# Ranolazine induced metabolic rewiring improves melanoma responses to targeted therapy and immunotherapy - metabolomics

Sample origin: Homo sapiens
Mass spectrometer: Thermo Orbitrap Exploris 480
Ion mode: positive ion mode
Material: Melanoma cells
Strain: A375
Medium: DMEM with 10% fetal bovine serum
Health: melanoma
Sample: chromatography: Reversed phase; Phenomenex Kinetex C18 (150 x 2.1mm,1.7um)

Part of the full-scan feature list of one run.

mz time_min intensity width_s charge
473.345 2.63 6.1e5 3 1
517.371 2.63 2.6e5 2 1
790.538 2.63 1.4e5 23 1
202.135 2.63 9.1e4 1 -
798.541 2.63 8.9e4 20 -
421.265 2.63 5.6e4 8 -
140.996 2.63 5.3e4 36 -
765.526 2.63 4.0e4 23 -
732.548 2.63 4.0e4 11 -
372.347 2.63 3.9e4 13 -
82.048 2.63 9.7e4 3 -
72.044 2.63 9.0e4 3 -
110.071 2.64 5.6e5 1 -
101.071 2.64 4.8e5 3 -
95.061 2.64 3.0e5 1 -
96.068 2.64 1.8e5 3 -
125.071 2.64 1.4e5 3 -
100.039 2.64 1.3e5 3 -
96.056 2.64 1.2e5 3 -
72.081 2.64 1.2e5 2 -
86.079 2.64 9.9e4 3 -
76.039 2.64 9.6e4 5 -
137.082 2.64 8.2e4 5 -
407.279 2.64 6.7e4 2 -
134.071 2.64 6.6e4 2 -
68.049 2.64 6.6e4 3 -
117.066 2.64 5.4e4 5 -
123.055 2.64 4.8e4 8 -
128.082 2.64 4.2e4 3 -
107.061 2.64 1.5e5 3 -
420.764 2.64 1.0e5 9 -
407.337 2.64 5.7e4 3 -
854.567 2.64 3.9e4 6 -
121.966 2.64 3.7e4 18 -
146.980 2.65 5.1e5 40 -
90.507 2.65 1.8e5 12 -
536.166 2.65 4.7e4 25 -
85.040 2.65 1.2e5 3 -
363.311 2.65 2.7e5 2 1
229.141 2.65 5.8e4 8 -
